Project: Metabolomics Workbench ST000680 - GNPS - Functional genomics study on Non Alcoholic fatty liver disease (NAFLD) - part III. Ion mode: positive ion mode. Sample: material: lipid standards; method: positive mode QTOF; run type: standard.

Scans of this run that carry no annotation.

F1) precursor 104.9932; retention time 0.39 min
n	m/e	Intensity
1	104.9927	999
2	64.0176	527
3	60.0851	30
4	61.0882	22
5	59.0708	17

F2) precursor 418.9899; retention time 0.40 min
n	m/e	Intensity
1	418.9906	999
2	268.9978	945
3	186.9950	926
4	254.9816	777
5	104.9921	481
6	172.9766	167
7	337.0626	96
8	255.0502	52
9	337.1620	48
10	255.0037	42
11	90.9757	42
12	140.1057	41
13	276.9430	36
14	173.0870	34
15	358.9603	33
16	255.1196	31

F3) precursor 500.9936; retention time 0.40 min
n	m/e	Intensity
1	500.9926	999
2	268.9986	634
3	418.9911	351
4	186.9943	338
5	433.0076	257
6	254.9833	248
7	104.9910	117
8	350.9917	90
9	337.0622	77
10	419.0496	72
11	336.9917	50
12	172.9774	39
13	301.1367	38
14	255.0572	32
15	396.9794	32
16	337.1065	30
17	441.1815	28
18	172.9862	23
19	232.9733	21

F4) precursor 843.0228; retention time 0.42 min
n	m/e	Intensity
1	843.0297	999
2	782.9886	530
3	597.0140	425
4	679.0445	335
5	515.0222	211
6	433.0063	197
7	514.9924	195
8	268.9982	189
9	678.9807	176
10	678.9678	106
11	790.9749	76
12	733.8848	37

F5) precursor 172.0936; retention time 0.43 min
n	m/e	Intensity
1	172.0948	999
2	59.0635	276
3	154.0652	114
4	155.1064	29
5	72.0443	16
6	109.0964	15
7	155.0838	12
8	144.0776	11

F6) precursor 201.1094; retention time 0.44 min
n	m/e	Intensity
1	201.1091	999
2	88.1106	241
3	98.9780	132
4	141.0903	73
5	88.1167	69
6	141.0491	61
7	159.9689	52
8	91.0505	39
9	99.9761	38
10	159.1060	35
11	84.0829	31
12	185.1061	28
13	142.0880	25
14	58.0688	21
15	139.9986	16
16	100.0468	14

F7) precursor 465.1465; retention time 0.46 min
n	m/e	Intensity
1	301.1401	999
2	465.1445	297
3	186.9906	63
4	402.9739	63
5	339.0029	57
6	405.0221	57
7	421.0022	56
8	104.9909	46

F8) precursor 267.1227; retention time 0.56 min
n	m/e	Intensity
1	121.0668	999
2	267.1205	706
3	249.1841	682
4	69.0339	519
5	98.9843	458
6	93.0689	417
7	129.0485	225
8	104.9946	221
9	98.9983	197
10	183.1204	195
11	173.1306	189
12	147.0662	175
13	203.1815	154
14	85.0286	149
15	191.1418	149
16	119.0836	118
17	249.2025	114
18	179.0952	48

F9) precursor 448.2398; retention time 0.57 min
n	m/e	Intensity
1	448.2455	999
2	431.2112	293
3	413.1807	142
4	367.3411	139
5	59.0625	89
6	389.1790	72
7	105.0683	58
8	133.0634	51
9	297.1266	36
10	431.1824	32
11	297.1473	18
12	279.1210	17
13	267.1092	17
14	105.0836	16
15	60.0858	12
16	413.1590	11
17	388.1566	10
18	88.1111	10

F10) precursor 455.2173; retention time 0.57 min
n	m/e	Intensity
1	455.2140	999
2	69.0451	295
3	387.1766	81
4	395.1911	53
5	334.9228	53
6	414.2743	45
7	418.9774	44
8	436.8963	22
9	394.9699	21
10	121.0652	21
11	392.9479	16
12	387.2035	16
13	105.0728	14
14	272.8384	13
15	425.1580	11
16	125.1090	9

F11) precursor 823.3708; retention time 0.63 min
n	m/e	Intensity
1	437.1929	999
2	823.3674	350
3	409.1624	275

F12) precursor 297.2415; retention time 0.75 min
n	m/e	Intensity
1	149.0228	999
2	150.0262	865
3	280.1633	441
4	206.0899	224
5	205.0864	106
6	297.2384	75
7	121.0287	57
8	279.2322	33

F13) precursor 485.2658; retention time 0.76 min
n	m/e	Intensity
1	71.0625	999
2	424.9216	174
3	320.9072	132
4	422.9734	114
5	381.0387	103
6	362.9214	101
7	313.1945	75
8	380.8425	62
9	362.9603	60
10	260.9138	51
11	230.2528	48
12	422.9981	43
13	59.0606	41
14	301.1458	37
15	128.9571	36

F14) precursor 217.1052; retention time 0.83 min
n	m/e	Intensity
1	217.1034	999
2	98.9750	329
3	158.0108	320
4	157.0142	56
5	199.0302	43
6	59.0656	35
7	175.9870	32
8	199.1175	31
9	115.9566	29
10	139.0188	28
11	180.9761	26
12	97.9924	26
13	155.0672	24
14	111.1147	23
15	200.1507	22
16	182.0860	21
17	157.0264	20
18	83.0507	20
19	156.9350	19
20	132.9893	19
21	200.1009	18
22	143.0771	18

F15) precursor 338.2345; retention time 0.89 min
n	m/e	Intensity
1	59.0624	999
2	60.0812	169
3	296.9580	166
4	60.0656	137
5	280.1145	97
6	303.2258	89
7	253.1632	71
8	321.2656	69
9	280.0981	43
10	279.1522	43
11	149.0303	39
12	228.2284	39
13	218.0312	38
14	321.2025	35
15	279.0867	32

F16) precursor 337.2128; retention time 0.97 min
n	m/e	Intensity
1	59.0625	999
2	337.2101	584
3	279.0943	78

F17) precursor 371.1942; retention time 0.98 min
n	m/e	Intensity
1	371.1915	999
2	59.0623	451
3	275.2690	287
4	129.0595	180
5	268.2585	158
6	353.2278	123
7	244.9096	97
8	268.9659	77
9	88.1099	58
10	274.2803	46
11	215.1259	41
12	111.0401	39
13	57.0723	28
14	147.0645	23
15	268.9808	15

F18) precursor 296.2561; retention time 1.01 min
n	m/e	Intensity
1	149.0229	999
2	296.2544	270
3	279.1574	245
4	205.0849	210

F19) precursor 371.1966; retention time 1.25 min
n	m/e	Intensity
1	371.2001	999
2	59.0632	838
3	355.0712	285
4	284.1616	67
5	249.0476	62
6	244.9241	62
7	326.9315	54
8	129.0557	49
9	111.0401	42
10	129.0609	37
11	354.2621	37
12	268.9880	32
13	88.1110	28

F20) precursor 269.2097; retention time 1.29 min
n	m/e	Intensity
1	269.2134	999
2	252.1564	387
3	251.2014	290
4	252.1844	242
5	166.9481	177
6	121.1072	134
7	227.1354	92

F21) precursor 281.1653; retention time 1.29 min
n	m/e	Intensity
1	151.0280	999
2	150.0261	778
3	149.0226	660
4	281.1677	370
5	207.0924	216
6	206.0879	104
7	205.0807	62
8	123.0326	39
9	122.0298	31

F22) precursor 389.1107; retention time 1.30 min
n	m/e	Intensity
1	281.0512	999
2	207.0311	981
3	297.0783	775
4	223.0634	602
5	372.3130	434
6	149.0459	377
7	111.0896	207
8	149.0322	154
9	355.0724	106
10	88.1118	79
11	73.0463	72
12	389.1134	55
13	286.9793	48
14	59.0609	32

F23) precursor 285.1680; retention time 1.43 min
n	m/e	Intensity
1	285.1685	999
2	142.0844	211
3	155.0314	207
4	59.0657	200
5	181.0135	182
6	100.0368	146
7	226.0710	125
8	229.0891	95
9	229.1028	95
10	267.0723	68
11	201.1240	59
12	135.1153	48
13	67.0588	34
14	165.0039	27
15	84.0822	19
16	72.0424	18

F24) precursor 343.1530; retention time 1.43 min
n	m/e	Intensity
1	302.1451	999
2	256.1678	175
3	301.1512	131
4	163.0764	107
5	243.1083	105
6	301.1371	73
7	59.0624	52
8	88.1148	47
9	325.1996	30

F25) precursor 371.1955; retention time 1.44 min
n	m/e	Intensity
1	59.0625	999
2	371.1940	629
3	266.9994	162
4	244.9306	155
5	129.0516	141
6	355.0529	140
7	123.0830	110
8	268.9832	81
9	102.0878	75
10	101.0579	75
11	353.3130	47
12	270.1407	41
13	166.9496	32

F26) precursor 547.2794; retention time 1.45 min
n	m/e	Intensity
1	547.2787	999
2	530.3721	190
3	59.0629	137
4	292.2276	35
5	133.0829	24
6	422.9564	14
7	166.1026	9

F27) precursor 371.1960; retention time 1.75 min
n	m/e	Intensity
1	371.1990	999
2	59.0626	591
3	129.0555	147
4	268.9699	45
5	329.1591	45
6	88.1127	44
7	354.2591	42
8	101.0615	39
9	266.9968	36
10	111.0454	35
11	268.9783	32
12	353.2656	31
13	259.1851	31
14	147.0628	20
15	311.9617	19
16	310.8932	19
17	297.1325	19

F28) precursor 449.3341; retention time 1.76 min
n	m/e	Intensity
1	449.3355	999
2	59.0624	317
3	389.0075	49
4	88.1147	30
5	171.1437	27
6	301.1482	20
7	380.9945	18
8	366.2090	17
9	388.9242	13

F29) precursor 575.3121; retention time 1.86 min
n	m/e	Intensity
1	575.3110	999
2	279.1584	263
3	280.1613	240
4	149.0226	155
5	205.0851	104
6	59.0628	64
7	206.0888	56
8	150.0257	46
9	493.3458	23
10	532.3421	18
11	297.1869	10

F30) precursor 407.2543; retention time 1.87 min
n	m/e	Intensity
1	407.2532	999
2	155.0096	316
3	129.1012	141
4	253.2535	123
5	301.1359	95
6	282.0569	82
7	372.1018	59
8	88.1111	50
9	286.9733	41
10	81.0723	38
11	129.0587	35
12	87.0594	30
13	128.9625	28
14	347.1044	23
15	301.1530	21
16	129.0451	21
17	57.0761	18
18	98.9830	18
19	185.0031	17
20	59.0631	14
21	123.1143	13
22	87.0547	11

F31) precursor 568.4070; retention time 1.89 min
n	m/e	Intensity
1	510.3541	999
2	568.4075	161
3	184.0723	114
4	492.3412	65

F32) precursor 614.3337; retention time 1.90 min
n	m/e	Intensity
1	532.3376	999
2	614.3386	938
3	473.2661	351
4	451.2202	247
5	554.3158	116
6	415.2521	56
7	104.1084	41

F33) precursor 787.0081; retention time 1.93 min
n	m/e	Intensity
1	532.3337	999
2	787.0092	264
3	473.2614	192

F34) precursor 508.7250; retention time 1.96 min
n	m/e	Intensity
1	184.0720	999
2	230.2502	771
3	492.3278	338

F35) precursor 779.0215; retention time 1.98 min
n	m/e	Intensity
1	532.3363	999
2	779.0207	604
3	516.3580	317
4	473.2649	186
5	457.2868	66
6	457.3081	46
7	533.3569	41
8	516.3928	40
9	104.1060	37

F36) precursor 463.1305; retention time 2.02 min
n	m/e	Intensity
1	281.0501	999
2	223.0630	659
3	371.0996	469
4	297.0805	417
5	207.0321	347
6	355.0703	308
7	463.1314	255
8	266.9987	122
9	445.1205	118
10	265.0208	115
11	446.1268	80
12	429.0887	70
13	430.0894	65
14	342.0218	63
15	149.0466	56
16	445.2089	55
17	301.1353	50
18	341.0194	48
19	298.9543	45
20	380.9493	32

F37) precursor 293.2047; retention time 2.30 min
n	m/e	Intensity
1	293.2076	999
2	275.2067	262
3	247.2203	132
4	215.0248	93
5	149.0267	77
6	233.0716	32
7	102.1305	32
8	149.0172	26
9	128.9555	24

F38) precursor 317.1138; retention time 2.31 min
n	m/e	Intensity
1	317.1162	999
2	256.9666	550
3	298.8788	162
4	282.2533	97
5	282.2047	85
6	258.2608	81
7	300.2603	62
8	300.1649	50
9	128.9579	41
10	300.1466	37
11	59.0630	37
12	98.9726	29
13	272.9565	24
14	134.1019	17

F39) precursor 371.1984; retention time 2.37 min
n	m/e	Intensity
1	371.1943	999
2	59.0623	498
3	128.9578	113
4	268.9775	93
5	129.0527	91
6	336.2985	89
7	326.9392	80
8	355.2191	42
9	259.1784	40
10	101.0608	36
11	57.0713	34
12	356.1069	31
13	88.1250	31
14	354.3551	21
15	111.0451	20
16	147.0700	20
17	244.9351	17
18	198.1309	16

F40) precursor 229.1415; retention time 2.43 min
n	m/e	Intensity
1	229.1451	999
2	211.1333	493
3	187.1140	175
4	127.0860	145
5	187.1420	140
6	188.0226	105
7	151.0821	95
8	123.0744	85
9	111.0406	81
10	147.1123	62
11	84.0480	47
12	59.0680	39
13	187.1305	35
14	172.1133	34
15	170.9672	34
16	146.9095	31
17	95.0889	25

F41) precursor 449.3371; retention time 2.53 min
n	m/e	Intensity
1	449.3380	999
2	59.0629	388
3	171.1452	27
4	367.2307	26
5	366.9900	26
6	88.1119	26
7	318.9745	18
8	386.3384	14
9	348.1938	13

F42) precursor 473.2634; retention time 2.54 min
n	m/e	Intensity
1	473.2613	999
2	59.0638	128
3	413.2776	79
4	195.0650	56
5	410.9382	48
6	301.1385	41
7	412.8753	38
8	88.1102	25
9	391.2253	24
10	312.9172	21
11	428.9536	19
12	301.1518	16
13	128.9535	14
14	295.1973	13
15	454.9054	13
16	455.1282	13
17	412.9162	12
18	413.0051	12
19	376.8788	12
20	372.2542	12
21	371.9138	12
22	354.2299	11

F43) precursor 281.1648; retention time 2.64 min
n	m/e	Intensity
1	151.0278	999
2	150.0260	806
3	149.0229	579
4	281.1646	347
5	207.0917	218
6	206.0876	90
7	205.0857	47
8	121.0267	39
9	123.0342	37
10	122.0318	32

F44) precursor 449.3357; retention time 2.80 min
n	m/e	Intensity
1	449.3387	999
2	59.0628	426
3	88.1123	49
4	432.3148	17

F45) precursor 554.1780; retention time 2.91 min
n	m/e	Intensity
1	371.1004	999
2	355.0693	579
3	554.1750	329
4	223.0630	217
5	281.0503	179
6	266.9984	150
7	537.1485	108
8	207.0313	84
9	519.1379	53
10	297.0826	51

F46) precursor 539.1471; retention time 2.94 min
n	m/e	Intensity
1	261.1110	999
2	479.2674	497
3	476.9169	421
4	357.0775	375
5	356.0769	278
6	371.1062	251
7	355.0779	214
8	432.8864	189
9	372.1011	175
10	281.0483	171
11	434.9389	166
12	479.2143	124
13	418.8918	116
14	184.0786	115
15	498.1692	114
16	373.0929	110
17	373.1100	110
18	478.9610	99
19	478.8405	99
20	477.0755	99
21	460.8574	97
22	453.8586	97

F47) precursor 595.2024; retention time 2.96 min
n	m/e	Intensity
1	595.2004	999
2	59.0624	157
3	317.1142	34
4	532.8823	21
5	535.0984	16
6	490.8489	14
7	532.9421	14
8	317.1984	14
9	488.9402	13
10	535.1720	9
11	535.2683	8
12	593.3110	8
13	550.9263	7
14	534.8945	7
15	535.0316	7
16	317.1327	7
17	576.8694	6
18	534.8459	6
19	533.0192	6
20	490.8114	6
21	301.1554	6
22	430.9511	5

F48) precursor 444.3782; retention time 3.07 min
n	m/e	Intensity
1	444.3776	999
2	59.0627	305
3	427.3857	108
4	185.1152	69
5	427.3102	38
6	409.3163	35
7	88.1126	23
8	132.1346	23
9	139.1093	22
10	102.1254	18
11	301.0772	17
12	301.1396	17
13	427.2192	15
14	426.3125	15
15	409.2399	15
16	384.2345	15
17	315.2448	13
18	427.3584	10
19	409.2792	10
20	384.3466	10
21	166.1149	10
22	151.1499	9

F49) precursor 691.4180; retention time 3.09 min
n	m/e	Intensity
1	413.2647	999
2	691.4171	495
3	301.1418	310

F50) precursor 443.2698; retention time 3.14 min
n	m/e	Intensity
1	443.2679	999
2	309.2089	798
3	383.2455	122

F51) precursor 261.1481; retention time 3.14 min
n	m/e	Intensity
1	98.9779	999
2	141.0084	571
3	99.9782	481
4	159.0091	227

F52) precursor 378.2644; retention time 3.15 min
n	m/e	Intensity
1	100.1121	999
2	378.2623	950
3	361.3150	359
4	256.9670	180
5	83.0890	116
6	218.0553	80
7	275.9789	72
8	149.0201	62
9	257.9743	58
10	55.0592	49
11	343.2150	40
12	343.2856	40
13	343.0817	40
14	297.0103	38
15	95.0846	32

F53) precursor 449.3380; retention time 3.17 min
n	m/e	Intensity
1	449.3327	999
2	367.2807	744
3	59.0626	387
4	389.2620	155
5	315.2239	59
6	104.9931	49
7	368.3506	25

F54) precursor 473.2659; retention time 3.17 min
n	m/e	Intensity
1	473.2650	999
2	59.0640	130
3	413.2612	109
4	301.1335	97
5	366.8676	41
6	310.2210	38
7	309.2137	32
8	128.9527	24
9	88.1149	20
10	309.1927	19
11	413.2956	11
12	399.1776	11

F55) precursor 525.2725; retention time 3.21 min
n	m/e	Intensity
1	465.2501	999
2	525.2727	550
3	391.2156	215
4	213.0009	40

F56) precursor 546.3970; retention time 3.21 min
n	m/e	Intensity
1	546.4015	999
2	529.3755	257
3	486.2447	77
4	511.3944	59
5	309.2054	54
6	291.2351	37
7	403.2452	35
8	389.3711	34
9	529.3551	33
10	247.2028	32
11	165.0919	28
12	367.2794	17
13	133.0802	15
14	89.0596	8
15	351.3020	8

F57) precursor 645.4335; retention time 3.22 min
n	m/e	Intensity
1	301.1408	999
2	645.4352	256
3	367.2827	126

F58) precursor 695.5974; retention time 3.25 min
n	m/e	Intensity
1	351.3076	999
2	580.5416	730
3	695.5956	494

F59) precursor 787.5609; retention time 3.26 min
n	m/e	Intensity
1	787.5541	999
2	443.2688	586
3	727.5423	309
4	309.2108	99
5	635.4906	88
6	383.2601	54
7	383.2410	54
8	401.2602	28
9	728.5374	23
10	653.4984	18

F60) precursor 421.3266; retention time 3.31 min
n	m/e	Intensity
1	421.3277	999
2	256.9963	104
3	59.0625	84
4	338.9645	79
5	169.0258	75
6	143.1164	64
7	361.1504	62
8	386.3503	50
9	326.0399	48
10	314.0027	41
11	368.3389	40
12	256.9572	22
13	143.1525	19
14	361.0433	13
15	316.9483	12
16	154.9354	12
17	309.2128	8
18	300.9886	8
19	112.9951	7
20	198.9618	7
21	309.1992	6
